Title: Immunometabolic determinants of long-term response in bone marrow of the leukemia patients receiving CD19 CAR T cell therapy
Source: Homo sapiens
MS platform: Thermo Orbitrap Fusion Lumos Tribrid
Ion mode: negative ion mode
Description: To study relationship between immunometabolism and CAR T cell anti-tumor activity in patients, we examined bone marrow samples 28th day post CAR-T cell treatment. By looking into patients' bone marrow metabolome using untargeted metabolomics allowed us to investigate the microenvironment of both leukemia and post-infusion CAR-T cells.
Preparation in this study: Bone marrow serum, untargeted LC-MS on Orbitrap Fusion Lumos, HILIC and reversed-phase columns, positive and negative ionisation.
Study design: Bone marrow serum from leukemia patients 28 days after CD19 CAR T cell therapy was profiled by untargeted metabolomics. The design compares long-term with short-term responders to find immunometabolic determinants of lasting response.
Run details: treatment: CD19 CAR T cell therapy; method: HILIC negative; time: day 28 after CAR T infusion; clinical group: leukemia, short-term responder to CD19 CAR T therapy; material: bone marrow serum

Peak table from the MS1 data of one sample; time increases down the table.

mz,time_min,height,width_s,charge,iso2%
389.2911,4.98,7.1e4,86,-,-
313.2386,4.98,7.0e4,63,-,-
124.1219,4.99,4.8e5,70,-,-
123.9020,5.01,1.4e5,73,-,-
172.9580,5.01,1.3e5,19,-,-
498.2900,5.02,3.2e5,20,-,-
464.3151,5.02,1.7e5,15,-,-
448.0372,5.02,7.9e4,21,-,-
214.1448,5.02,7.2e4,80,-,-
382.0651,5.04,4.2e5,43,-,-
557.3212,5.04,3.8e5,56,1,-
530.3024,5.04,2.8e5,55,-,-
197.0316,5.04,2.5e5,16,-,-
154.0986,5.04,2.4e5,36,-,-
538.3521,5.04,2.0e5,9,1,-
428.0511,5.04,1.7e5,44,-,-
263.9399,5.04,1.3e5,22,-,-
173.0819,5.04,9.3e4,24,-,-
427.0579,5.07,3.6e5,44,-,-
636.3505,5.07,1.5e5,26,1,-
626.3473,5.07,1.5e5,17,-,-
194.9886,5.07,1.2e5,22,-,-
499.2932,5.07,1.1e5,19,-,-
554.3666,5.08,9.2e4,6,-,-
103.0421,5.10,1.3e5,10,-,-
599.3769,5.10,1.3e5,15,-,-
103.0431,5.10,1.1e5,12,-,-
626.4048,5.10,1.0e5,13,-,-
624.3890,5.10,7.8e4,14,-,-
178.2962,5.12,1.9e5,4,-,-
598.3735,5.13,4.2e5,16,-,-
436.2838,5.13,1.7e5,13,1,-
183.0524,5.13,1.1e5,9,-,-
531.3058,5.13,9.0e4,53,-,-
622.3736,5.13,8.2e4,14,-,-
628.3623,5.13,7.0e4,19,-,-
112.9894,5.15,2.0e5,4,1,-
164.0578,5.15,2.0e5,11,-,-
120.0203,5.16,2.3e5,30,-,-
508.3411,5.17,1.2e6,19,1,5
602.3474,5.17,8.4e5,19,1,-
341.9661,5.17,5.3e5,34,1,-
604.3625,5.17,4.3e5,20,1,-
528.3099,5.17,2.2e5,20,1,-
530.3257,5.18,1.1e5,17,-,-
74.0328,5.18,7.6e4,37,-,-
407.1691,5.19,1.4e5,46,-,-
506.3253,5.20,9.6e5,16,1,-
568.3624,5.20,1.9e5,16,-,-
600.3316,5.20,1.4e5,16,-,-
95.0251,5.21,1.1e6,25,-,-
106.0410,5.21,9.9e5,23,-,-
344.0523,5.21,2.2e5,7,1,-
287.9756,5.21,8.9e4,11,-,-
181.0111,5.21,7.0e4,16,-,-
215.0095,5.22,1.2e5,7,-,-
554.3060,5.22,1.0e5,13,-,-
504.3099,5.23,1.2e6,14,1,-
121.0295,5.24,4.7e5,6,-,-
117.0557,5.24,2.3e5,23,-,-
106.0412,5.25,9.8e5,3,1,-
124.1219,5.25,5.0e5,6,-,-
119.0349,5.25,3.7e5,5,-,-
509.2887,5.25,2.6e5,5,1,-
582.3426,5.25,8.4e4,11,-,-
329.0991,5.25,7.8e4,11,-,-
173.1183,5.25,6.9e4,59,-,-
467.1538,5.26,1.2e6,9,1,4
537.3315,5.26,2.2e5,8,1,-
566.3831,5.26,1.2e5,9,-,-
383.0695,5.26,1.1e5,13,-,-
789.6119,5.26,1.0e5,3,-,-
225.1860,5.26,8.7e4,4,-,-
495.2733,5.26,8.1e4,11,-,-
787.5979,5.27,1.9e5,4,1,-
178.2980,5.27,1.8e5,4,-,-
137.0356,5.28,2.6e5,11,-,-
175.0248,5.28,9.3e4,8,-,-
707.3296,5.28,8.8e4,4,1,-
552.3313,5.28,9.1e5,8,1,-
311.1402,5.28,1.7e5,7,-,-
522.1202,5.28,1.6e5,6,1,-
507.2730,5.28,9.4e4,4,-,-
759.5664,5.29,1.1e6,3,1,-
177.1285,5.29,6.7e5,8,1,-
687.5448,5.29,1.6e5,4,1,-
685.5294,5.29,1.1e5,3,1,-
524.2786,5.30,4.2e5,14,-,-
540.3312,5.30,2.3e5,13,-,-
178.2951,5.30,1.9e5,2,-,-
416.1566,5.30,1.9e5,24,1,-
747.5671,5.30,1.1e5,4,1,-
517.2292,5.30,9.1e4,6,-,-
197.0680,5.32,7.0e5,10,1,-
733.5508,5.32,3.1e5,4,1,-
540.3676,5.32,2.0e5,5,1,-
353.1808,5.32,1.6e5,3,-,-
435.1640,5.32,8.2e4,11,-,-
731.5353,5.33,8.7e4,3,-,-
500.2787,5.34,7.9e5,10,1,-
526.3156,5.34,5.2e5,6,1,-
525.2819,5.35,1.1e5,14,-,-
310.1158,5.35,7.1e4,6,-,-
122.0840,5.36,3.4e5,14,-,-
196.0476,5.36,8.9e4,9,-,-
498.2632,5.36,7.6e4,9,-,-
95.0251,5.37,1.1e6,14,-,-
213.0171,5.37,1.5e5,7,-,-
476.2786,5.39,1.3e6,9,1,-
87.0087,5.39,1.2e6,34,-,-
538.3520,5.39,7.4e5,4,1,-
453.2822,5.39,3.1e5,11,-,-
464.3150,5.39,3.0e5,5,1,-
226.0569,5.39,9.7e4,7,-,-
199.0379,5.40,6.2e5,8,1,34
217.0423,5.40,4.4e5,19,-,-
332.0207,5.40,4.1e5,10,1,-
206.0669,5.40,1.2e5,8,-,-
447.3333,5.40,7.9e4,9,-,-
369.1555,5.41,3.5e5,8,1,-
251.0771,5.41,1.6e5,12,-,-
186.0408,5.41,1.2e5,7,-,-
245.1031,5.41,9.6e4,17,-,-
157.0367,5.42,4.3e5,7,-,-
112.9891,5.42,2.4e5,8,-,-
608.3939,5.42,1.1e5,4,-,-
630.3778,5.42,7.7e4,2,-,-
207.0856,5.43,4.8e5,5,1,-
206.0822,5.43,4.2e5,5,-,-
628.3624,5.43,2.5e5,5,1,-
554.3669,5.43,1.3e5,3,-,-
73.0307,5.43,8.9e4,9,-,-
88.0404,5.43,7.7e4,29,-,-
218.0458,5.43,6.9e4,10,-,-
277.0540,5.44,5.3e5,10,1,-
236.0929,5.44,1.0e5,6,-,-
626.3472,5.45,6.7e5,4,1,-
552.3093,5.45,1.1e5,4,-,-
171.1391,5.45,1.1e5,5,-,-
267.1085,5.46,1.3e6,8,1,-
528.3099,5.46,7.4e5,4,1,-
121.0295,5.46,5.1e5,27,-,-
530.3254,5.46,3.3e5,4,1,-
193.0700,5.46,1.4e5,6,-,-
202.1085,5.46,1.1e5,4,-,-
565.3626,5.46,8.4e4,4,-,-
248.0800,5.47,1.0e5,12,-,-
192.0667,5.47,8.6e4,9,-,-
158.0653,5.47,8.0e4,22,-,-
568.3622,5.48,6.9e5,4,1,-
600.3317,5.48,4.5e5,4,1,-
98.0359,5.48,2.6e5,4,-,-
215.0924,5.48,1.1e5,21,-,-
169.1234,5.48,7.0e4,8,-,-
95.0251,5.49,8.7e5,8,-,-
464.3150,5.49,7.7e5,2,1,-
281.0878,5.49,3.1e5,9,-,-
494.3255,5.49,2.2e5,3,-,-
566.3467,5.49,1.6e5,4,1,-
159.0663,5.49,1.1e5,21,-,-
138.0309,5.49,8.8e4,33,-,-
497.1677,5.49,7.4e4,9,-,-
279.2329,5.50,8.6e5,10,1,-
462.2997,5.50,4.0e5,2,-,-
561.3799,5.50,3.3e5,2,-,-
267.0720,5.50,2.1e5,6,-,-
130.0874,5.50,1.0e5,11,-,-
195.0524,5.50,1.0e5,7,-,-
432.9539,5.50,9.9e4,5,-,-
135.0122,5.50,9.8e4,6,-,-
409.2364,5.50,8.8e4,3,-,-
270.0049,5.50,8.1e4,5,-,-
171.0663,5.50,8.0e4,18,-,-
259.1187,5.50,7.4e4,32,-,-
157.0619,5.51,9.8e5,22,-,-
178.2977,5.51,7.8e5,2,-,-
124.1219,5.51,6.4e5,25,-,-
537.3316,5.51,6.3e5,3,1,-
179.0561,5.51,5.9e5,5,1,-
119.0349,5.51,5.1e5,11,-,-
566.3829,5.51,4.4e5,2,1,-
172.0979,5.51,4.0e5,6,-,-
253.2173,5.51,3.9e5,10,1,-
495.2732,5.51,3.4e5,3,1,-
81.0458,5.51,3.3e5,20,-,-
98.0360,5.51,3.2e5,2,-,-
161.0456,5.51,2.2e5,24,-,-
576.3315,5.51,2.2e5,4,-,-
530.3023,5.51,2.2e5,3,-,-
273.0009,5.51,2.1e5,5,-,-
78.9590,5.51,2.0e5,5,-,-
125.0356,5.51,2.0e5,37,-,-
138.5864,5.51,1.9e5,3,-,-
138.5898,5.51,1.9e5,3,-,-
224.0694,5.51,1.6e5,2,-,-
261.1091,5.51,1.5e5,4,-,-
492.3468,5.51,1.4e5,2,-,-
173.0720,5.51,1.4e5,7,-,-
143.0350,5.51,1.4e5,17,-,-
134.0472,5.51,1.1e5,6,-,-
